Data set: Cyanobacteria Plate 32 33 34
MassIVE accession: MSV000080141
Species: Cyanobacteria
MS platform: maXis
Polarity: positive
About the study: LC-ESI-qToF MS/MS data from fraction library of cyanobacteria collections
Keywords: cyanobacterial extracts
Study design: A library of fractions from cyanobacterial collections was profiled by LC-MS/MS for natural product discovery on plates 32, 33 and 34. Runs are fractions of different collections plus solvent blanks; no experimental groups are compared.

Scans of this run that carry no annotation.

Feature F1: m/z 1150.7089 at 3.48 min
big peaks: 1150.7108
small peaks: 114.1247 / 464.1165 / 584.8448 / 640.3498 / 648.4284 / 649.4338 / 1009.5904

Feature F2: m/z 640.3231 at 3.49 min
big peaks: 576.3251 / 577.3269 / 640.3228
mid-size peaks: 250.1497 / 331.1856 / 332.1919 / 366.2358 / 388.2185 / 390.2416 / 638.4727
small peaks: 114.1257 / 146.0325 / 175.1160 / 178.0687 / 188.0457 / 200.0361 / 206.1164 / 208.0899 / 208.1266 / 221.1245 / 234.1478 / 236.1267 / 237.1304 / 251.1573 / 306.1835 / 333.1971 / 334.1772 / 335.1768 / 350.1677 / 389.2270 / 400.2697 / 420.2348 / 505.2875 / 506.2785 / 563.3076 / 578.3369

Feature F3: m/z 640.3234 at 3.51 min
big peaks: 576.3252 / 640.3240
mid-size peaks: 220.1165 / 250.1518 / 331.1884 / 334.1749 / 388.2175 / 389.2220 / 577.3262 / 578.3323 / 638.4705
small peaks: 135.0735 / 139.0343 / 166.0967 / 180.0681 / 181.0482 / 205.0957 / 206.1140 / 208.1317 / 221.1280 / 232.1352 / 236.1285 / 280.1249 / 306.1785 / 332.1922 / 349.1611 / 366.2387 / 390.2373 / 391.2357 / 420.2358 / 421.2350 / 533.3195 / 534.2817 / 535.2791 / 562.3041 / 638.3291

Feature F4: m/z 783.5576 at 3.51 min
big peaks: 783.5602
mid-size peaks: 114.1255 / 154.1243 / 170.1167 / 188.0520 / 189.0511 / 205.0801 / 479.2164 / 496.2585 / 500.3434 / 752.2213 / 753.4734 / 781.4536 / 781.5408
small peaks: 121.0861 / 207.0948 / 407.2186 / 498.2666 / 501.3205 / 545.3157 / 671.4413 / 705.2057 / 781.3633

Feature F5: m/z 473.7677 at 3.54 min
big peaks: 150.0903 / 170.0965
mid-size peaks: 119.0447 / 120.0786 / 142.1266 / 168.0813 / 171.1004 / 172.1328 / 187.1452 / 188.0548 / 197.0348 / 197.1279 / 200.1270 / 211.0520 / 215.1168 / 226.1549 / 229.9975 / 254.1451 / 255.1665 / 283.1718 / 298.1753 / 336.1870 / 350.2431 / 371.2296 / 371.7323 / 372.2349 / 385.2269 / 407.2072 / 412.2395 / 420.1854 / 439.2219 / 446.2529 / 453.2354 / 457.2262 / 460.2716 / 473.7654

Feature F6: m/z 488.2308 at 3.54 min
big peaks: 280.2259 / 467.2201
mid-size peaks: 109.0627 / 123.1203 / 153.0550 / 170.1121 / 184.9584 / 188.0007 / 200.1265 / 207.1773 / 217.0981 / 224.1921 / 281.2300 / 282.2368 / 298.2391 / 299.2390 / 328.2868 / 393.7607 / 396.2394 / 469.2179 / 485.2269 / 488.2320
small peaks: 112.0723 / 189.1608 / 422.2375

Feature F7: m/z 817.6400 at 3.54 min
big peaks: 817.6393
mid-size peaks: 107.0859 / 109.0991 / 114.0904 / 121.1002 / 123.0807 / 123.1154 / 131.0842 / 135.1179 / 137.0945 / 137.1320 / 142.0863 / 145.1015 / 147.1146 / 159.1194 / 161.1315 / 163.1492 / 171.1138 / 175.1480 / 187.1465 / 227.1762 / 381.2813 / 453.3512 / 507.2441 / 566.4155 / 655.5375 / 709.5797 / 727.5839 / 745.6050 / 763.6002 / 781.6275 / 799.6365 / 800.6331 / 801.6367 / 815.4268 / 815.5430

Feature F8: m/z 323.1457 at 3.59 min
big peaks: 323.1456
mid-size peaks: 109.0981 / 117.0735 / 123.0822 / 153.0951 / 173.1293 / 191.1185 / 280.1803
small peaks: 105.0695 / 107.0848 / 119.0847 / 149.0982 / 177.0963 / 184.1255 / 321.1979

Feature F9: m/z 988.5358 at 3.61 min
big peaks: 988.5342
mid-size peaks: 217.1356 / 245.1264 / 944.5080 / 950.5483 / 970.5115 / 986.5174
small peaks: 150.0909 / 244.1190 / 422.2100 / 423.2021 / 507.2196 / 576.2827 / 640.4112 / 857.4452 / 926.4985 / 945.4965 / 949.5501 / 951.5626 / 966.4014 / 972.5532 / 985.8810

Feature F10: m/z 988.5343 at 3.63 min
big peaks: 986.5199 / 988.5356
mid-size peaks: 350.2430 / 422.2105 / 500.0916 / 577.3473 / 698.3688 / 707.3782 / 813.4138 / 945.5111 / 946.5267 / 949.5457 / 971.5327

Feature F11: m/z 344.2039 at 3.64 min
big peaks: 344.2037
mid-size peaks: 105.0685 / 117.0699 / 119.0864 / 143.0864 / 145.0993 / 147.1149 / 152.0520 / 188.0516 / 244.1310 / 342.1986

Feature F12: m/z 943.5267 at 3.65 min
big peaks: 943.5255
small peaks: 150.0918 / 177.1618 / 181.1313 / 209.1293 / 215.1204 / 243.1151 / 251.1388 / 265.1527 / 280.1619 / 283.1588 / 308.1292 / 336.2216 / 396.2482 / 398.2446 / 409.2155 / 411.2407 / 422.2051 / 509.2764 / 612.3398 / 630.3464 / 631.3390 / 812.4313 / 830.4313 / 831.4460 / 904.5376 / 905.5366 / 925.5204

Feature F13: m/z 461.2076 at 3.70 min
big peaks: 461.2092
mid-size peaks: 130.0652 / 168.0987 / 173.1071 / 174.1072 / 181.1335 / 190.0690 / 261.0320 / 322.2173 / 419.2315 / 438.2770
small peaks: 203.1447 / 332.1959 / 338.2344 / 438.7795

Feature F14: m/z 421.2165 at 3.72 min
big peaks: 197.0379
mid-size peaks: 105.0713 / 134.1032 / 152.9935 / 179.0294 / 197.1620 / 198.0376 / 207.1815 / 215.0472 / 220.0790 / 241.0264 / 369.2173 / 419.2488 / 421.2172
small peaks: 153.0804 / 188.0538

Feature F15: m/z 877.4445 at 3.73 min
big peaks: 197.0381 / 421.2159 / 439.2269
mid-size peaks: 198.0390 / 199.0329 / 215.0484 / 241.0268 / 422.2187 / 440.2296 / 441.2274
small peaks: 179.0284 / 189.1642 / 207.1730 / 242.0301 / 292.2264 / 423.2180

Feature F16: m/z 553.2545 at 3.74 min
big peaks: 366.2612 / 553.2532
mid-size peaks: 105.0706 / 209.9836 / 367.2701
small peaks: 166.0834 / 197.0428 / 551.3936

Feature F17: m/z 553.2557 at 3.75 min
big peaks: 553.2548
mid-size peaks: 209.9819 / 223.1647 / 366.2602 / 367.2601
small peaks: 108.8490 / 119.0869 / 134.0954 / 138.0900 / 155.0832 / 166.0847 / 210.9866 / 211.9750 / 224.1705 / 268.1292 / 311.2837 / 334.2400 / 368.2642 / 469.2293 / 551.3220 / 551.3815

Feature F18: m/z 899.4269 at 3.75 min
big peaks: 461.2087
mid-size peaks: 220.0027 / 462.2103 / 463.2117
small peaks: 176.0109 / 261.0287 / 263.0098

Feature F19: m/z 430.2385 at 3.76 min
big peaks: 430.2375
mid-size peaks: 135.0644 / 151.0732 / 174.0873 / 197.0334 / 255.2191 / 366.2415
small peaks: 131.0802 / 187.1034 / 196.1181 / 367.1743

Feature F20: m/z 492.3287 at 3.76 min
big peaks: 492.3287
mid-size peaks: 175.1407 / 197.0372 / 291.1924 / 312.1419 / 421.2198 / 432.3062 / 433.3069 / 489.2070 / 490.5371
small peaks: 490.2114

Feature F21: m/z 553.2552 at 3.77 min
big peaks: 553.2554
mid-size peaks: 209.9830 / 223.1668 / 366.2606 / 367.2624
small peaks: 105.0689 / 166.0853 / 211.9890 / 230.0049 / 236.1997 / 334.2356 / 335.2342 / 368.2690 / 551.3129

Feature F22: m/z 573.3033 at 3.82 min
big peaks: 573.3035
mid-size peaks: 114.1283 / 134.0941
small peaks: 100.1138 / 130.0889 / 172.0794 / 209.1342 / 508.3392 / 545.8270

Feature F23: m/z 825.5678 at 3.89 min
big peaks: 437.1928 / 825.5687
mid-size peaks: 119.0849 / 414.2610 / 415.2136 / 415.2562 / 432.2443 / 438.2003 / 765.5511 / 783.4799 / 822.4719 / 823.4667
small peaks: 281.1346 / 766.5742 / 821.4738

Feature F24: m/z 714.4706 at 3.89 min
big peaks: 714.4701
mid-size peaks: 100.0751 / 143.0595 / 143.0853 / 184.0375 / 189.1647 / 201.0686 / 207.1730 / 224.1128 / 227.0485 / 244.0761 / 276.2344 / 279.1944 / 281.0985 / 294.2025 / 305.2609 / 306.2402 / 324.2510 / 407.2348 / 422.2372 / 424.2650 / 437.1915 / 437.2372 / 443.2664 / 450.2386 / 480.2447 / 630.4323 / 631.4301 / 648.4358 / 649.4285 / 666.4421
small peaks: 165.1659 / 272.1053 / 406.2517 / 455.2616 / 496.2806

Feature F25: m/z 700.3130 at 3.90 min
big peaks: 700.3135
mid-size peaks: 189.1587 / 232.1451 / 276.2275 / 353.2775 / 437.1931 / 468.2472 / 541.2293 / 542.2348 / 683.4878 / 684.4734
small peaks: 188.0494 / 288.2468 / 336.2541 / 388.1344 / 453.2344 / 555.3705 / 666.4577 / 698.4000

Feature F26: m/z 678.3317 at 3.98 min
big peaks: 114.0916 / 142.0868 / 242.1387 / 327.1917
mid-size peaks: 143.0916 / 328.1955 / 474.2602 / 475.2608 / 678.3295
small peaks: 168.1027 / 186.1190 / 188.0508 / 201.0750 / 205.0805 / 243.1414 / 276.2325 / 299.1895 / 313.1725 / 314.1784 / 326.2422 / 328.2368 / 329.1897 / 407.2324 / 437.1891 / 675.3592 / 676.3652

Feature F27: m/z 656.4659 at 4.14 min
big peaks: 656.4665
mid-size peaks: 138.0383 / 155.0636 / 156.0468 / 157.0659 / 181.0427 / 197.0761 / 198.0707 / 327.1907 / 343.1317 / 354.2202 / 361.2298 / 362.2396 / 363.2227 / 378.2555 / 379.2450 / 380.2466 / 396.2646 / 398.2667 / 584.4219 / 585.4258 / 602.4277 / 603.4366 / 620.4443 / 638.4628 / 639.4608
small peaks: 337.0820

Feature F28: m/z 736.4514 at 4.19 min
big peaks: 736.4509
mid-size peaks: 199.0470 / 326.2425 / 417.2064 / 419.2314 / 433.2397 / 490.2422 / 574.4103 / 660.4495 / 704.4283 / 705.4338

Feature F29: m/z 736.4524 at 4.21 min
big peaks: 736.4533
mid-size peaks: 401.2300 / 417.2115 / 433.2404 / 460.2630 / 462.2373 / 660.4337 / 704.4283 / 705.4280
small peaks: 380.2231 / 420.2316 / 661.4377 / 662.4548 / 734.4328

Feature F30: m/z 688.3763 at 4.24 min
big peaks: 142.0863 / 242.1386 / 327.1917 / 488.2759
mid-size peaks: 114.0919 / 216.1027 / 688.3747
small peaks: 143.0887 / 158.1190 / 168.1012 / 299.1946 / 328.1923 / 489.2760 / 523.2932

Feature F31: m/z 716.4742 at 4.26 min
big peaks: 199.0540 / 682.4459 / 683.4489 / 714.3305
mid-size peaks: 187.0539 / 200.0562 / 291.2438 / 309.2544 / 422.2474 / 423.2392 / 440.2585 / 555.2401 / 684.4502
small peaks: 109.0999 / 132.0110 / 153.0485 / 168.1017 / 182.0280 / 189.1624 / 201.0521 / 207.1745 / 242.0592 / 292.2445 / 310.2558 / 327.2647 / 393.2221 / 405.2212 / 411.2304 / 441.2587 / 482.2609 / 556.2427 / 664.4357 / 685.4510 / 714.4658

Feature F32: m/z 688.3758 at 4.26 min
big peaks: 142.0865 / 327.1919 / 488.2757
mid-size peaks: 114.0904 / 216.1021 / 242.1388 / 328.1948 / 489.2779 / 688.3766
small peaks: 115.0981 / 143.0870 / 168.1006 / 243.1394 / 299.1895

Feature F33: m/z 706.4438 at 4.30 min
big peaks: 706.4435
mid-size peaks: 350.2118 / 662.4534 / 663.4582
small peaks: 281.1489 / 333.2504 / 351.2283 / 379.2233 / 403.2436 / 419.2361 / 444.2567 / 462.2740 / 619.4094 / 703.5441 / 704.3331 / 704.4414

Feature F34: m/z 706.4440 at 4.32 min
big peaks: 706.4426
mid-size peaks: 419.2322 / 662.4518 / 663.4576
small peaks: 208.1745 / 265.1959 / 334.2538 / 339.2641 / 343.7001 / 350.2137 / 351.2110 / 377.2312 / 378.2052 / 395.2323 / 420.2423 / 421.2496 / 422.2373 / 428.2852 / 429.2869 / 444.2621 / 445.2628 / 447.2658 / 462.2710 / 464.2529 / 506.2628 / 508.2326 / 509.2620 / 521.2632 / 576.4418 / 619.4089 / 620.4109 / 644.4464 / 664.4519 / 665.4529 / 691.4139 / 704.4350

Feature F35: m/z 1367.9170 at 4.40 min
big peaks: 684.4614 / 685.4637
mid-size peaks: 666.4531 / 667.4561 / 686.4638
small peaks: 648.4380

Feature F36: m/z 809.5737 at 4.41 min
big peaks: 809.5759
mid-size peaks: 188.0477 / 749.5593 / 750.5602 / 805.4562 / 806.4670 / 807.4824
small peaks: 151.0774 / 806.5438

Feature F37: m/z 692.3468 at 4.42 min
big peaks: 142.0858 / 242.1379 / 327.1913 / 488.2747
mid-size peaks: 114.0916 / 168.1005 / 216.1021 / 243.1408 / 328.1941 / 489.2806 / 490.2771 / 688.4646 / 689.4638 / 690.4612 / 692.3528
small peaks: 140.0287 / 143.0889 / 144.0894 / 182.1162 / 217.1056 / 244.1406 / 246.0807 / 256.1552 / 329.1968 / 341.2062 / 408.2312 / 448.2764 / 449.2819 / 488.3511 / 671.4547

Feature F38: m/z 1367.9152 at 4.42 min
big peaks: 684.4603 / 685.4630
mid-size peaks: 666.4496 / 667.4517 / 686.4612
small peaks: 538.2036 / 648.4315 / 687.4525 / 706.4371

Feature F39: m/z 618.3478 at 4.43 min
big peaks: 136.0611 / 137.0444 / 618.3500
mid-size peaks: 133.0986 / 137.0980 / 139.1131 / 143.0706 / 179.1064 / 190.0734 / 203.1793 / 221.1902 / 277.2185 / 278.2185 / 295.2283 / 296.2290 / 311.9424 / 331.2240 / 331.9547 / 351.9631 / 353.9471 / 393.9693 / 395.9645 / 413.9724 / 465.2825 / 540.0061 / 558.0216 / 600.3319 / 601.3699

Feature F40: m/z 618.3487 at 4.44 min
big peaks: 136.0615 / 618.3456
mid-size peaks: 109.0654 / 115.0814 / 139.1116 / 151.0743 / 179.1064 / 190.0745 / 219.1753 / 221.1909 / 269.9309 / 277.2108 / 287.9395 / 295.2242 / 296.2296 / 331.9489 / 351.9612 / 353.9505 / 393.9678 / 413.9813 / 465.2886 / 475.9913 / 477.9850 / 539.9946 / 601.3329
